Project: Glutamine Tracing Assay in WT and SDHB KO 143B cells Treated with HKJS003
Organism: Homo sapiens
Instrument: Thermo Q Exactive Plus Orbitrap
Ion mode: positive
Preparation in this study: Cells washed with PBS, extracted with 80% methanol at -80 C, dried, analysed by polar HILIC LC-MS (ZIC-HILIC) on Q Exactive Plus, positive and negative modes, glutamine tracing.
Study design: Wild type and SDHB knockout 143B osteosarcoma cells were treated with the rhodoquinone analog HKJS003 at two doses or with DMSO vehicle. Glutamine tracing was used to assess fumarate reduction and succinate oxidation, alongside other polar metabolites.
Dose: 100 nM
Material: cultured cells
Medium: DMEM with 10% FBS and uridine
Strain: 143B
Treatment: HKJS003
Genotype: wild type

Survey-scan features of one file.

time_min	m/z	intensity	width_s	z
12.94	107.967	3.1e4	16	-
12.96	238.115	1.5e5	20	-
12.96	179.090	1.0e5	14	-
12.96	211.169	4.9e4	33	-
12.96	436.342	4.8e4	39	-
12.96	371.213	3.9e4	7	-
12.96	157.108	3.8e4	17	-
12.96	127.076	3.2e4	33	-
12.98	176.116	3.8e5	23	1
12.98	175.126	1.7e5	19	-
12.98	237.081	7.5e4	22	-
12.98	142.142	3.8e4	65	-
13.01	70.066	2.2e5	230	-
13.01	175.127	1.7e5	14	-
13.01	180.904	4.8e4	93	-
13.01	118.091	4.1e4	13	-
13.01	259.075	3.9e4	9	-
13.01	317.047	3.8e4	17	-
13.01	186.197	3.7e4	38	-
13.01	142.098	2.9e4	52	-
13.01	166.098	2.9e4	45	-
13.03	172.112	3.7e4	33	-
13.03	169.122	3.3e4	23	-
13.06	175.113	9.3e4	10	-
13.06	110.097	3.6e4	16	-
13.06	133.105	3.4e4	61	-
13.08	106.087	3.6e4	61	-
13.08	100.040	3.3e4	19	-
13.11	335.090	4.6e4	48	-
13.11	105.070	4.0e4	22	-
13.11	429.279	3.3e4	7	-
13.11	234.222	3.2e4	13	-
13.11	109.065	3.0e4	13	-
13.13	96.081	4.2e5	122	-
13.13	192.175	3.2e4	14	-
13.13	210.113	2.9e4	25	-
13.13	333.300	2.7e4	14	-
13.13	210.149	2.5e4	16	-
13.15	138.055	3.3e4	52	-
13.18	144.066	3.5e4	9	-
13.18	377.229	3.1e4	20	-
13.20	111.081	3.5e4	14	-
13.20	74.076	3.0e4	49	-
13.20	197.117	3.0e4	19	-
13.23	687.201	3.5e4	42	-
13.25	272.222	3.6e4	52	-
13.25	133.099	3.1e4	71	-
13.25	160.076	2.5e4	22	-
13.25	137.060	2.4e4	6	-
13.25	304.176	2.2e4	16	-
13.27	198.113	2.9e4	23	-
13.27	164.144	2.7e4	16	-
13.30	108.058	3.8e4	23	-
13.30	200.201	3.7e4	52	-
13.32	122.060	3.1e4	16	-
13.32	102.055	3.1e4	28	-
13.32	131.082	2.4e4	10	-
13.32	300.202	2.3e4	13	-
13.35	130.163	7.6e4	22	-
13.35	130.154	6.7e4	32	-
13.35	118.082	5.8e4	123	-
13.35	118.091	5.2e4	25	-
13.35	223.118	3.4e4	23	-
13.35	89.073	2.4e4	10	-
13.37	160.097	4.0e4	19	-
13.37	400.244	2.7e4	17	-
13.37	336.087	2.4e4	10	-
13.37	102.067	2.3e4	26	-
13.39	216.123	3.1e4	10	-
13.39	212.165	2.9e4	12	-
13.39	265.216	2.8e4	20	-
13.42	330.073	3.7e4	29	-
13.44	189.135	1.8e5	19	-
13.44	74.103	5.0e4	29	-
13.44	240.143	2.9e4	17	-
13.47	120.091	3.4e4	62	-
13.47	311.295	3.1e4	30	-
13.47	452.881	2.4e4	29	-
13.49	116.053	3.5e4	29	-
13.49	294.228	3.3e4	16	-
13.49	123.092	3.1e4	17	-
13.49	105.063	3.1e4	33	-
13.49	115.070	2.6e4	10	-
13.49	135.117	2.5e4	20	-
13.52	118.091	4.2e4	42	-
13.52	162.907	3.9e4	48	-
13.54	137.096	2.9e4	28	-
13.54	76.104	2.2e4	16	-
13.56	222.921	4.9e4	176	-
13.56	225.149	3.3e4	45	-
13.56	155.921	3.2e4	22	-
13.56	169.086	2.9e4	26	-
13.59	104.107	2.5e5	6	-
13.61	216.123	3.0e4	25	-
13.61	126.055	2.9e4	23	-
13.61	164.144	2.7e4	16	-
13.64	167.082	2.8e4	22	-
13.66	250.051	3.7e4	87	-
13.66	178.159	3.4e4	44	-
13.66	93.070	3.0e4	12	-
13.69	130.164	5.9e4	73	-
13.69	213.185	3.4e4	30	-
13.69	283.227	2.8e4	16	-
13.69	199.097	2.4e4	10	-
13.71	111.021	4.2e4	17	-
13.71	103.006	3.4e4	35	-
13.71	169.097	2.9e4	41	-
13.71	172.112	2.7e4	28	-
13.73	252.163	1.1e5	25	-
13.73	118.091	4.4e4	10	-
13.73	171.157	3.3e4	54	-
13.73	173.137	3.0e4	10	-
13.73	122.060	2.9e4	25	-
13.76	151.035	2.4e5	81	-
13.76	150.027	4.3e4	78	-
13.76	242.999	3.2e4	39	-
13.76	215.979	3.1e4	7	-
13.76	212.165	2.5e4	20	-
13.78	242.907	4.1e4	67	-
13.78	108.058	4.0e4	26	-
13.78	145.142	3.2e4	32	-
13.78	169.122	3.1e4	33	-
13.78	198.149	3.0e4	30	-
13.78	171.142	2.9e4	10	-
13.81	74.101	6.2e4	17	-
13.81	89.073	3.9e4	16	-
13.81	253.180	3.2e4	23	-
13.81	482.406	2.8e4	12	-
13.83	160.097	2.9e4	32	-
13.83	265.216	2.8e4	17	-
13.83	289.274	2.7e4	20	-
13.83	115.076	2.3e4	23	-
13.85	119.086	7.3e4	169	-
13.85	230.139	2.8e4	20	-
13.88	127.112	3.6e4	59	-
13.88	187.097	2.5e4	9	-
13.90	163.123	3.3e4	10	-
13.90	74.105	3.1e4	13	-
13.90	761.221	3.0e4	9	-
13.90	186.124	2.8e4	30	-
13.90	213.112	2.5e4	22	-
13.90	123.007	2.5e4	12	-
13.93	175.090	2.9e4	26	-
13.93	116.962	2.2e4	9	-
13.95	218.984	3.8e4	64	-
13.95	182.154	3.7e4	12	-
13.95	141.066	3.5e4	33	-
13.95	330.073	3.1e4	16	-
13.95	157.086	2.9e4	20	-
13.95	262.907	2.7e4	16	-
13.95	116.053	2.7e4	15	-
13.95	120.066	2.6e4	22	-
13.95	137.082	2.5e4	23	-
13.95	199.170	2.4e4	15	-
13.98	179.118	2.6e4	22	-
14.00	186.197	2.4e4	9	-
14.00	274.994	2.3e4	17	-
14.02	239.164	3.6e4	23	-
14.02	304.175	2.8e4	13	-
14.02	256.984	2.5e4	19	-
14.02	358.234	2.3e4	32	-
14.02	76.104	2.1e4	12	-
14.05	181.015	3.8e4	68	-
14.05	210.113	3.0e4	19	-
14.05	135.117	2.8e4	26	-
14.05	267.196	2.4e4	7	-
14.07	104.107	2.2e5	7	-
14.07	170.154	3.3e4	55	-
14.07	377.229	2.8e4	57	-
14.07	139.112	2.7e4	17	-
14.07	161.999	2.6e4	10	-
14.07	611.185	2.4e4	13	-
14.10	108.058	3.8e4	12	-
14.10	111.044	2.7e4	20	-
14.10	164.070	2.6e4	9	-
14.12	78.956	3.2e4	20	-
14.12	84.064	3.1e4	54	-
14.14	133.080	3.7e4	74	-
14.14	103.051	3.3e4	73	-
14.14	154.990	2.9e4	23	-
14.14	294.228	2.5e4	15	-
14.17	196.170	3.1e4	36	-
14.17	379.969	2.7e4	7	-
14.19	687.202	3.5e4	33	-
14.19	126.055	2.8e4	36	-
14.19	119.040	2.2e4	7	-
14.22	96.056	2.8e4	10	-
14.22	198.185	2.8e4	9	-
14.22	237.164	2.5e4	16	-
14.22	173.137	2.4e4	12	-
14.24	130.164	6.4e4	55	-
14.24	165.091	3.0e4	10	-
14.24	134.097	2.4e4	12	-
14.24	229.236	2.4e4	12	-
14.24	83.050	2.2e4	16	-
14.27	161.096	2.8e4	16	-
14.27	89.073	2.7e4	17	-
14.27	275.091	2.6e4	7	-
14.27	242.907	2.6e4	29	-
14.27	133.101	2.4e4	35	-
14.29	108.058	3.5e4	13	-
14.29	253.180	3.4e4	10	-
14.29	178.086	3.0e4	58	-
14.31	225.149	4.1e4	52	-
14.31	226.937	3.6e4	80	-
14.31	74.106	3.2e4	17	-
14.31	142.098	3.2e4	28	-
14.31	151.112	3.1e4	30	-
14.31	175.090	3.1e4	19	-
14.31	208.170	2.4e4	13	-
14.34	202.918	3.7e4	60	-
14.34	138.055	3.6e4	41	-
14.34	436.342	3.4e4	39	-
14.34	116.962	3.2e4	17	-
14.34	131.070	2.9e4	19	-
14.34	159.100	2.8e4	32	-
14.36	130.154	6.0e4	48	-
14.36	222.149	3.1e4	38	-
14.36	184.986	2.9e4	28	-
14.36	102.067	2.5e4	15	-
14.39	136.064	4.4e4	9	-
14.39	116.053	3.3e4	22	-
14.39	103.006	3.3e4	15	-
14.39	429.279	3.0e4	22	-
14.39	164.144	2.6e4	29	-
14.39	283.227	2.5e4	10	-
14.41	150.128	3.2e4	35	-
14.41	111.044	2.6e4	10	-
14.41	265.216	2.6e4	9	-
14.43	166.117	3.3e4	46	-
14.43	143.049	3.1e4	48	-
14.43	133.105	2.9e4	26	-
14.43	351.937	2.8e4	10	-
14.43	205.004	2.5e4	10	-
14.46	192.102	3.6e4	96	-
14.46	119.040	2.4e4	7	-
14.48	132.056	2.5e4	22	-
14.48	150.103	2.3e4	15	-
14.51	104.107	1.5e5	7	-
14.51	120.066	2.9e4	15	-
14.51	145.142	2.6e4	32	-
14.53	216.123	3.0e4	65	-
14.53	111.021	3.0e4	19	-
14.56	118.091	3.8e4	12	-
14.56	89.073	3.0e4	12	-
14.56	166.098	2.8e4	61	-
14.58	130.098	3.7e4	25	-
14.58	482.405	3.2e4	15	-
14.58	108.058	3.1e4	12	-
14.58	399.013	2.9e4	12	-
14.58	160.097	2.8e4	33	-
14.58	222.962	2.6e4	12	-
14.58	230.139	2.5e4	19	-
14.58	187.097	2.3e4	12	-
14.60	74.103	4.0e4	42	-
14.60	133.100	2.9e4	15	-
14.60	186.124	2.7e4	17	-
14.63	111.081	3.6e4	147	-
14.63	172.112	3.4e4	19	-
14.63	227.128	2.9e4	12	-
14.63	165.127	2.6e4	16	-
14.63	761.220	2.5e4	7	-
14.63	201.160	2.4e4	23	-
14.68	108.058	3.9e4	10	-
14.68	253.216	3.7e4	71	-
14.68	186.912	3.4e4	38	-
14.68	198.149	3.1e4	32	-
14.68	218.984	2.6e4	22	-
14.68	186.197	2.6e4	10	-
14.68	175.090	2.5e4	7	-
14.70	133.101	3.1e4	9	-
14.70	168.026	2.9e4	22	-
14.70	213.112	2.8e4	9	-
14.70	105.063	2.7e4	25	-
14.70	169.086	2.5e4	20	-
14.73	267.196	3.1e4	9	-
14.73	206.118	2.8e4	9	-
14.73	179.107	2.4e4	17	-
14.75	88.079	3.8e4	19	-
14.75	106.087	3.5e4	90	-
14.75	120.091	3.3e4	42	-
14.75	78.956	2.9e4	22	-
14.77	117.960	5.3e4	128	-
14.77	184.986	3.3e4	30	-
14.77	141.066	2.9e4	17	-
14.80	144.066	2.6e4	30	-
14.82	95.050	2.7e4	22	-
14.85	239.164	3.4e4	61	-
14.85	198.113	3.3e4	48	-
14.85	687.202	3.3e4	26	-
14.85	103.051	2.8e4	19	-
14.85	611.185	2.5e4	13	-
14.87	104.107	1.2e5	7	-
14.87	250.051	3.6e4	39	-
14.87	127.123	2.8e4	41	-
14.87	106.066	2.5e4	16	-
14.89	142.098	4.4e4	48	-
14.89	182.154	3.2e4	28	-
14.89	222.149	3.1e4	26	-
14.89	133.105	2.7e4	33	-
14.89	234.222	2.5e4	10	-
14.89	185.184	2.5e4	13	-
14.92	242.999	3.3e4	25	-
14.92	169.086	3.1e4	20	-
14.92	214.099	2.5e4	19	-
14.92	179.990	2.5e4	25	-
14.94	400.244	3.1e4	25	-
14.94	283.263	3.1e4	17	-
14.94	227.128	2.9e4	16	-
14.94	150.078	2.8e4	23	-
14.94	213.947	2.6e4	26	-
14.97	118.083	5.2e4	15	-
14.97	313.176	3.4e4	19	-
14.97	122.060	2.9e4	80	-
14.97	161.096	2.7e4	33	-
14.97	139.112	2.7e4	20	-
14.99	153.077	3.7e4	28	-
14.99	159.100	3.5e4	16	-
14.99	117.111	2.9e4	20	-
15.04	172.146	4.3e4	133	-
15.04	165.091	2.8e4	20	-
15.06	129.055	3.8e4	55	-
15.06	234.918	3.4e4	125	-
15.06	383.218	2.3e4	10	-
15.09	130.155	4.7e4	10	-
15.09	475.957	3.2e4	30	-
15.09	230.139	2.8e4	23	-
15.09	244.154	2.6e4	19	-
15.11	100.040	3.8e4	35	-
15.11	394.353	2.4e4	22	-
15.14	173.137	2.5e4	7	-
15.14	222.149	2.4e4	13	-
15.16	103.006	4.3e4	61	-
15.16	186.185	4.2e4	9	-
15.16	164.070	3.4e4	30	-
15.16	177.128	2.9e4	39	-
15.16	179.990	2.8e4	9	-
15.16	93.070	2.5e4	12	-
15.18	108.058	3.8e4	26	-
15.18	133.080	3.6e4	99	-
15.18	175.090	3.4e4	9	-
15.18	162.091	3.0e4	15	-
15.21	179.107	3.2e4	33	-
15.23	141.114	8.0e4	90	-
15.23	118.091	4.3e4	20	-
15.23	199.170	3.2e4	58	-
15.23	198.149	3.2e4	44	-
15.23	203.223	2.7e4	7	-
15.26	199.097	3.3e4	15	-
15.26	126.055	2.5e4	32	-
15.28	130.154	6.6e4	77	-
15.28	187.097	3.4e4	28	-
15.28	127.112	3.4e4	33	-
15.28	116.962	3.2e4	48	-
15.31	172.112	3.4e4	42	-
15.31	200.201	3.4e4	39	-
15.31	197.009	3.3e4	16	-
15.31	761.220	3.2e4	17	-
15.31	153.077	3.1e4	36	-
15.31	108.058	3.1e4	12	-
15.31	168.026	3.1e4	16	-
15.31	438.379	3.0e4	44	-
15.33	171.157	3.4e4	80	-
15.33	227.128	3.0e4	26	-
15.33	133.101	3.0e4	7	-
15.35	99.045	3.6e4	99	-
15.35	294.228	3.6e4	94	-
15.35	213.112	3.5e4	15	-
15.35	107.061	3.4e4	41	-
15.35	78.956	3.0e4	29	-
15.35	267.196	2.8e4	44	-
15.35	74.118	2.7e4	32	-
15.35	180.067	2.7e4	10	-
15.38	119.086	8.5e4	87	-
15.38	88.079	4.1e4	23	-
15.38	304.176	3.3e4	28	-
15.38	111.021	3.0e4	17	-
15.40	130.164	6.3e4	99	-
15.40	171.157	3.9e4	46	-
15.40	201.112	2.9e4	17	-
15.43	144.066	3.2e4	68	-
15.43	210.149	3.0e4	29	-
15.43	143.049	2.7e4	15	-
15.45	274.994	3.7e4	30	-
15.45	166.098	3.0e4	46	-
15.45	213.947	3.0e4	6	-
15.45	234.222	2.9e4	16	-
15.48	123.007	3.2e4	17	-
15.48	149.133	3.0e4	12	-
15.50	124.004	3.6e4	13	-
15.50	160.097	3.5e4	20	-
15.50	246.170	3.3e4	49	-
15.50	102.055	3.3e4	20	-
15.50	230.139	3.2e4	9	-
15.50	131.070	2.6e4	23	-
15.52	133.101	3.1e4	28	-
15.52	95.050	3.0e4	38	-
15.52	256.984	3.0e4	29	-
15.52	196.170	2.8e4	39	-
15.52	120.091	2.8e4	33	-
